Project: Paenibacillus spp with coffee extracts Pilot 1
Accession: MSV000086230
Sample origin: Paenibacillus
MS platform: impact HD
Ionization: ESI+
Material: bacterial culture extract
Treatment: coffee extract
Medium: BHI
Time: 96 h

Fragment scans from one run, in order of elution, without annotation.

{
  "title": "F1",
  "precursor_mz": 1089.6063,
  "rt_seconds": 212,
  "mz": [120.0459,155.0516,201.0999,217.1115,229.1348,245.1093,282.1607,286.1598,300.1775,301.1789,383.2209,384.2210,385.2266,397.2378,399.1945,408.1851,463.2476,464.2600,530.2947,560.3043,561.3034,627.3496,628.3527,629.3557,679.3798,707.3798,708.3791,790.4184,791.4178,1089.6064],
  "intensity": [3,6,10,5,22,8,3,8,21,6,100,18,5,3,10,6,11,3,4,9,5,54,25,5,4,14,5,17,7,31]
}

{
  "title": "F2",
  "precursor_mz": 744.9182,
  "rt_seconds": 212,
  "mz": [70.0187,116.0357,163.0105,169.1060,170.1107,183.1228,197.1030,211.1226,229.1330,230.1377,244.1094,310.1260,310.2000,329.1592,338.1212,339.1245,341.1686,351.1458,367.2170,383.2219,409.2003,410.2057,420.2151,437.1967,438.1999,467.2640,527.8090,550.2859,607.3091,624.8792,625.3734,683.3956,686.3985,687.4099,711.4035,743.3748],
  "intensity": [4,4,4,49,7,11,9,6,100,15,6,5,9,9,39,7,5,6,5,5,38,10,4,57,12,4,4,13,7,7,8,6,7,4,5,4]
}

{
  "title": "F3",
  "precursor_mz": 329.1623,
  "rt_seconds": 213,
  "mz": [91.0148,105.0323,119.0517,123.0101,129.0368,131.0534,133.0319,137.0281,143.0548,145.0708,147.0135,157.0724,159.0513,161.0313,169.0738,171.0527,195.0560,201.0675,209.0735,213.0695,223.0896,233.0753,234.0831,235.0907,237.1075,249.1083,251.0883,251.1237,253.1020,255.1191,265.1049,267.1200,275.1264,293.1381,311.1507,329.1614],
  "intensity": [7,7,6,19,7,10,6,27,8,12,21,7,7,17,7,6,6,6,7,12,10,9,7,11,13,15,10,8,9,8,9,14,10,18,7,100]
}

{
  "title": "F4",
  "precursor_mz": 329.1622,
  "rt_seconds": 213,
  "mz": [105.0330,119.0509,123.0102,129.0364,131.0528,133.0683,137.0279,143.0544,145.0346,145.0710,147.0137,147.0505,157.0725,161.0316,169.0738,171.0534,171.0897,185.0715,197.0719,213.0682,221.0764,223.0899,225.1052,233.0771,234.0843,235.0904,237.1071,249.1084,251.0881,251.1236,253.1034,265.1030,267.1209,275.1256,293.1396,329.1614],
  "intensity": [13,11,28,8,10,8,41,11,9,9,28,9,11,22,8,9,8,8,9,15,8,7,7,11,9,13,13,20,11,8,10,9,17,10,26,100]
}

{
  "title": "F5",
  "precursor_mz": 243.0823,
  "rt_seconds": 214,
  "mz": [98.0216,98.9370,102.9291,110.0351,116.9509,120.0453,120.9446,134.9647,137.0273,139.9698,152.9787,154.0438,157.9836,158.9674,174.0327,176.9821,184.0409,193.0454,202.0518,211.0616],
  "intensity": [5,100,4,4,47,18,3,18,4,5,4,12,3,4,4,3,4,4,6,5]
}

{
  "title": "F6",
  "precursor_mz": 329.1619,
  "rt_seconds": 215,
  "mz": [91.0147,105.0326,119.0146,119.0507,123.0104,129.0362,131.0531,135.0491,137.0279,143.0549,145.0329,145.0703,147.0139,147.0512,157.0724,161.0314,169.0741,195.0553,197.0683,209.0731,213.0679,223.0905,233.0777,234.0833,235.0900,237.0707,237.1081,249.1083,251.0878,251.1248,253.1048,267.1227,269.1369,275.1260,293.1383,329.1612],
  "intensity": [9,7,7,7,22,10,14,7,37,8,9,10,13,10,9,19,8,9,7,9,17,7,11,11,12,9,18,19,8,11,10,9,9,12,30,100]
}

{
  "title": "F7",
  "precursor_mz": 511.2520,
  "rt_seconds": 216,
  "mz": [70.0206,110.0344,116.0352,120.0477,130.0315,136.0442,183.1252,195.0636,211.1204,226.1329,227.0970,228.1008,229.1322,230.1364,255.0945,256.0980,257.0964,283.0919],
  "intensity": [6,8,5,6,20,7,5,8,4,6,100,19,16,3,93,15,3,13]
}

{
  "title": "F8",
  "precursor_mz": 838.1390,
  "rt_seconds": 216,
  "mz": [86.0564,120.0460,173.1017,226.0976,230.0923,244.1098,245.0937,246.0963,296.1838,340.1482,342.1663,357.1764,425.2422,427.2616,453.2396,454.2443,455.2577,456.2604,472.2865,486.2651,540.2763,545.7918,546.3005,555.3275,583.3243,584.3280,585.3295,594.3278,635.3474,638.3535,639.3531,653.3589,654.3629,827.4349,828.4335,834.4789],
  "intensity": [3,5,5,9,3,4,100,15,6,9,11,4,4,6,15,4,10,4,6,5,3,5,3,4,35,13,4,3,7,11,4,16,6,11,9,3]
}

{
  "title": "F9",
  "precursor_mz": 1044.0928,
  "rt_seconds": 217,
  "mz": [245.0938,246.0976,308.1842,342.1679,355.1478,373.1601,427.2638,455.2562,472.2797,473.2871,583.3230,584.3302,638.3458,682.3985,827.4324,828.4368,829.4356,865.4803,926.5099,933.5454,1032.6097],
  "intensity": [100,11,6,11,3,8,4,7,4,3,25,8,4,4,34,19,5,5,4,5,8]
}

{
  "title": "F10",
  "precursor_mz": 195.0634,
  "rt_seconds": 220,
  "mz": [69.0004,83.0191,98.0216,109.0024,110.0107,110.0353,123.0084,125.0370,132.9257,138.0346,139.0370,150.9388,154.0445,195.0635],
  "intensity": [4,8,3,6,4,30,18,13,4,100,6,3,4,23]
}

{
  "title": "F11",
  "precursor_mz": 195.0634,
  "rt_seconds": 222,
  "mz": [83.0189,98.0209,109.0039,110.0110,110.0355,123.0083,125.0371,138.0345,139.0383,154.0442,195.0631],
  "intensity": [12,4,6,3,23,20,7,100,5,6,22]
}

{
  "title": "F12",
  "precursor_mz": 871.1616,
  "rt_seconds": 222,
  "mz": [169.1056,197.1054,199.0852,226.0994,227.0815,228.0840,229.0991,242.1284,245.0965,247.1066,314.1700,340.1495,342.1700,344.1707,345.1726,409.2471,425.2350,453.2399,454.2353,455.2629,472.2835,473.2708,537.2990,540.2758,555.3189,583.3202,584.3227,585.3301,635.3471,636.3433,638.3524,639.3544,653.3638,654.3575,834.4748,835.4775],
  "intensity": [8,7,8,11,35,6,6,8,10,6,6,10,20,100,27,6,6,28,8,15,12,23,6,7,6,46,21,6,11,13,16,7,18,9,6,7]
}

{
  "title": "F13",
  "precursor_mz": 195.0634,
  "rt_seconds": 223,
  "mz": [68.9999,83.0188,98.0224,109.0039,110.0352,123.0087,138.0345,139.0356,154.0439,195.0628],
  "intensity": [4,8,4,4,25,21,100,5,4,25]
}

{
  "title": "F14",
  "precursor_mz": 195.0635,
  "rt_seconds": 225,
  "mz": [83.0195,98.0213,109.0025,110.0353,123.0091,132.9262,138.0345,139.0380,154.0428,195.0634],
  "intensity": [10,3,4,27,20,4,100,5,4,23]
}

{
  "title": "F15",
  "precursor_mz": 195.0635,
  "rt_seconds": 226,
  "mz": [70.0200,83.0198,109.0033,110.0351,123.0089,138.0346,139.0372,154.0446,195.0631],
  "intensity": [4,9,5,29,23,100,4,5,18]
}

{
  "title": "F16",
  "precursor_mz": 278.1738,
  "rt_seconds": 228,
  "mz": [79.0121,84.0402,91.0147,92.0180,103.0161,105.0328,115.0188,117.0350,118.0400,128.0302,129.0368,141.0382,153.0402,155.0563,156.0596,165.0422,178.0510,179.0592,180.0630,190.0536,191.0606,192.0667,193.0762,203.0619,204.0697,205.0779,206.0825,207.0936,216.0702,217.0792,218.0872,219.0911,231.0969,233.1118,234.1154,278.1737],
  "intensity": [3,5,51,3,7,63,15,73,4,3,23,10,5,40,4,4,32,36,4,8,100,26,15,35,37,60,5,5,3,12,69,9,4,66,8,24]
}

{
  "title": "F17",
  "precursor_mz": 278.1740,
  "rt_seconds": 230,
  "mz": [84.0390,91.0145,92.0176,103.0168,105.0329,106.0354,115.0188,117.0350,118.0390,129.0368,141.0391,153.0399,155.0562,178.0508,179.0588,180.0627,190.0521,191.0606,192.0671,193.0761,202.0541,203.0610,204.0694,205.0778,206.0808,207.0938,217.0795,218.0867,219.0894,231.0970,233.1121,234.1161,278.1733],
  "intensity": [4,53,4,6,57,3,15,65,6,22,10,5,39,36,37,4,7,100,25,12,3,33,33,53,7,5,15,65,11,5,63,7,25]
}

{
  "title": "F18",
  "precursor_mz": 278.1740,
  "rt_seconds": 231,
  "mz": [84.0400,91.0147,92.0183,98.9384,103.0171,105.0330,115.0192,117.0349,118.0371,128.0280,129.0371,141.0387,153.0401,155.0563,156.0593,178.0515,179.0585,180.0628,190.0525,191.0606,192.0667,193.0757,203.0620,204.0699,205.0772,206.0821,207.0946,217.0792,218.0870,219.0920,231.0971,233.1126,234.1162,278.1731],
  "intensity": [9,62,4,3,5,54,13,61,3,3,19,10,5,43,3,29,40,3,4,100,19,13,34,27,56,5,4,13,62,5,5,64,8,26]
}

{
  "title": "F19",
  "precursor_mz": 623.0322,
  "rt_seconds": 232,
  "mz": [269.9203,287.9310,289.9271,290.9107,291.9227,311.9330,329.9466,331.9412,333.9377,351.9497,353.9450,373.9570,393.9622,395.9569,413.9693,415.9646,455.9812,457.9777,475.9883,477.9843,478.9825,540.0034,541.0055,558.0148,623.0319],
  "intensity": [5,4,7,4,4,4,4,12,4,9,5,5,24,4,15,14,21,7,23,39,4,100,11,35,98]
}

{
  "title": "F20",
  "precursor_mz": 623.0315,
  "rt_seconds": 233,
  "mz": [125.9584,245.9176,269.9199,274.9165,287.9328,289.9285,290.9128,291.9231,309.9380,311.9323,329.9453,331.9415,333.9364,349.9534,351.9486,352.9344,353.9442,373.9529,391.9664,393.9622,395.9571,413.9691,415.9657,455.9821,457.9777,475.9892,477.9840,478.9837,540.0034,541.0082,558.0137,559.0167,623.0306],
  "intensity": [5,4,6,4,6,9,5,5,4,5,5,14,4,4,12,4,6,5,3,29,5,17,15,23,7,26,44,4,100,10,34,4,85]
}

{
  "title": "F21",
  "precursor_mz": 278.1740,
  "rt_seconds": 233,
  "mz": [79.0120,84.0383,91.0144,98.9373,103.0159,105.0327,106.0397,115.0181,116.9522,117.0349,118.0376,128.0288,129.0369,141.0383,153.0401,154.0465,155.0554,156.0597,178.0513,179.0585,179.1295,191.0611,192.0672,193.0760,203.0617,204.0710,205.0784,206.0801,216.0717,217.0780,218.0872,219.0903,231.0963,233.1118,234.1162,278.1738],
  "intensity": [3,6,39,4,6,47,4,11,7,67,6,3,22,14,4,4,41,4,34,53,3,100,23,15,33,28,54,8,4,12,66,8,7,65,7,20]
}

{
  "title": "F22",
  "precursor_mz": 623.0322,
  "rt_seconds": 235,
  "mz": [125.9585,245.9195,247.9136,269.9204,287.9314,289.9276,290.9123,291.9230,309.9367,311.9343,329.9453,331.9416,333.9369,349.9537,351.9498,352.9329,353.9439,373.9547,391.9655,393.9618,395.9578,411.9721,413.9686,415.9645,455.9821,457.9769,475.9881,477.9843,478.9792,540.0037,541.0068,558.0154,623.0313],
  "intensity": [5,4,4,5,4,9,5,5,3,4,5,14,5,4,10,4,5,6,4,24,6,4,16,15,24,7,24,41,5,100,10,35,90]
}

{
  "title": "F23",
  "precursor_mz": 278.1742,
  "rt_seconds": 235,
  "mz": [84.0412,91.0145,98.9377,103.0187,105.0325,115.0192,116.9488,117.0347,118.0363,128.0270,129.0372,132.0245,141.0384,146.0275,153.0408,155.0320,155.0558,178.0520,179.0568,190.0484,191.0608,192.0641,193.0738,203.0619,204.0703,205.0776,206.0808,207.0914,211.1223,217.0798,218.0870,219.0882,231.1001,233.1119,236.1170,278.1713],
  "intensity": [6,42,7,6,48,12,5,55,5,8,16,5,10,5,7,4,53,19,35,6,100,11,18,19,31,51,8,5,5,11,66,13,5,55,5,14]
}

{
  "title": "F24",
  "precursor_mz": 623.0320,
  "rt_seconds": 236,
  "mz": [125.9588,183.1230,245.9170,247.9124,269.9185,273.1172,274.9154,287.9320,289.9269,290.9113,291.9242,309.9382,311.9351,329.9447,331.9415,333.9388,349.9521,351.9498,353.9455,373.9544,391.9629,393.9614,395.9589,411.9706,413.9679,415.9633,455.9807,457.9778,475.9885,477.9841,478.9805,540.0031,541.0046,558.0140,559.0179,623.0311],
  "intensity": [5,4,3,3,6,4,3,5,8,6,4,4,4,4,15,4,4,10,5,3,3,24,5,4,15,13,21,8,22,40,3,100,9,33,3,81]
}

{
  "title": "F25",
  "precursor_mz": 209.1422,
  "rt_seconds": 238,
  "mz": [70.0212,82.0113,125.0736,126.0778,149.0775,154.0441,167.0902,179.0913,209.1417],
  "intensity": [3,13,100,4,4,4,13,3,17]
}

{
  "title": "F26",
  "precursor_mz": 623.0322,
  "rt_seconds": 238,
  "mz": [125.9586,204.9515,269.9206,274.9152,287.9325,289.9279,290.9123,291.9227,309.9373,329.9462,331.9420,333.9383,349.9525,351.9491,353.9443,371.9588,373.9539,393.9621,395.9586,413.9685,415.9652,455.9804,457.9760,475.9885,477.9846,540.0027,541.0059,558.0147,623.0307],
  "intensity": [4,3,5,3,5,8,4,5,4,4,11,4,3,8,4,3,4,23,4,15,12,19,6,23,37,100,9,30,80]
}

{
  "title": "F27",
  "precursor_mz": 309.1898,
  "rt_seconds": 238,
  "mz": [64.9927,98.9376,116.9497,121.0421,133.0679,134.9675,150.0840,155.0533,165.1099,166.9991,192.1362,207.1626,208.1665,213.0336,307.1721,307.2549,309.1889],
  "intensity": [5,18,6,7,5,6,11,6,15,6,10,100,10,6,7,6,24]
}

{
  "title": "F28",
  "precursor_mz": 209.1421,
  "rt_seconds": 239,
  "mz": [70.0212,82.0111,98.0208,125.0736,126.0751,138.0959,149.0770,154.0442,167.0906,209.1426],
  "intensity": [4,18,6,100,4,4,3,4,14,14]
}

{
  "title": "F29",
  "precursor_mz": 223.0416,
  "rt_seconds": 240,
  "mz": [73.0026,91.0135,116.9513,134.9614,136.9971,150.9930,169.0040,190.9763,196.9508,198.9615,207.0108,208.0090,208.9885,209.9876,210.9879,212.9862,214.9622],
  "intensity": [8,6,7,5,5,5,9,40,15,7,60,7,100,8,11,6,5]
}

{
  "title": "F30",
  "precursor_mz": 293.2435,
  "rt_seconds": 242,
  "mz": [98.9379,105.0334,116.9502,136.0673,137.0764,150.0847,151.0934,152.0973,178.1189,193.1453,194.1492,293.2430],
  "intensity": [5,3,4,9,5,8,51,4,5,100,12,14]
}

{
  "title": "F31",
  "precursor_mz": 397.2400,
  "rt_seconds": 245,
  "mz": [149.0898,175.0966,181.0835,223.0989,233.1570,249.1779,261.1780,265.1494,266.1515,339.1718,351.2339,355.1876,397.2396],
  "intensity": [3,2,2,1,4,7,3,44,6,1,4,2,100]
}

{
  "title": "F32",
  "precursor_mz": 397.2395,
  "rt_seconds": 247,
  "mz": [84.0392,116.9513,130.9695,133.9396,148.0801,149.0936,170.9439,175.0955,194.9245,233.1603,249.1765,261.1810,265.1508,266.1530,292.9722,321.1559,339.1771,351.2323,355.1912,397.2393],
  "intensity": [2,2,2,2,2,2,2,2,2,4,9,2,51,12,2,2,2,4,2,100]
}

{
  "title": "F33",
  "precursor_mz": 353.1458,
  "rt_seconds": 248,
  "mz": [98.9381,104.9552,116.9505,130.0303,197.1046,231.1064,247.9113,268.1229,274.9574,285.1128,289.0496,289.0907,335.1814,353.1466],
  "intensity": [6,9,11,5,11,4,8,4,4,4,5,4,4,100]
}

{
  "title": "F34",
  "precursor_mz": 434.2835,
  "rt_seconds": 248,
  "mz": [84.0399,91.0151,95.0481,104.9568,105.0336,118.0309,119.0383,120.0462,144.0494,172.0827,186.9692,190.1041,216.9293,250.2000,251.1922,252.9510,268.2097,285.2141,292.9767,352.2563,353.1460,370.2639,371.2661,372.2677,388.2744,389.2794,390.2911,416.2701,434.2830],
  "intensity": [4,3,3,4,3,6,21,21,3,3,4,3,6,7,4,4,13,3,4,6,4,70,11,5,100,33,5,12,24]
}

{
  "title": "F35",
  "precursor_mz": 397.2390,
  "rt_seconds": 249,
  "mz": [81.0301,115.9248,130.0357,134.9644,189.0387,233.1569,234.9417,248.1693,249.1766,265.1498,292.9704,303.1027,351.2331,352.2336,395.2115,397.2383],
  "intensity": [6,8,5,5,7,6,5,5,5,55,5,6,9,5,7,100]
}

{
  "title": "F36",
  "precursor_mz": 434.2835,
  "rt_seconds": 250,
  "mz": [70.0225,109.0658,110.0319,119.0391,120.0458,129.0676,131.0173,135.0850,141.0838,147.0886,186.1028,196.1829,215.1553,234.9385,252.9482,268.2137,292.9740,352.2592,370.2648,371.2693,388.2736,389.2762,414.2879,416.2705,434.2846],
  "intensity": [8,6,6,22,14,7,6,8,6,5,6,5,6,7,8,6,5,5,65,13,100,21,5,11,18]
}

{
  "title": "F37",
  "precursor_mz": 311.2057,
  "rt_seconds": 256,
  "mz": [91.0143,98.9377,105.0342,108.9898,111.0070,116.9529,133.0690,134.9680,135.0105,135.0851,153.0248,155.0530,163.0825,181.0225,181.0953,182.0989,191.0821,209.0945,210.0968,237.0914],
  "intensity": [3,7,5,4,12,4,3,3,3,3,20,7,3,7,4,3,10,100,12,15]
}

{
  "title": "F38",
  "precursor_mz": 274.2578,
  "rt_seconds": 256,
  "mz": [88.0357,98.9366,102.0525,106.0512,116.9502,117.0342,155.0532,193.0753,218.0888,230.2231,256.2440,257.2504,274.2561],
  "intensity": [12,7,5,9,7,8,10,6,10,6,30,5,100]
}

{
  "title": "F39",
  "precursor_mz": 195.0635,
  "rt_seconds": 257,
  "mz": [70.0203,83.0192,109.0030,110.0352,123.0085,138.0344,139.0371,154.0438,195.0637],
  "intensity": [3,6,5,25,20,100,6,4,24]
}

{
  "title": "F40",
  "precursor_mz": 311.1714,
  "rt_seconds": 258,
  "mz": [98.9376,105.0321,108.9920,111.0075,116.9507,135.0113,149.1015,153.0249,155.0533,163.0843,165.0634,169.0700,181.0210,181.0967,191.0818,193.0631,208.0329,209.0943,210.0986,237.0928,238.0965,268.1685,285.0972],
  "intensity": [10,6,4,8,5,5,4,30,13,6,3,4,4,10,16,4,3,100,13,12,4,4,6]
}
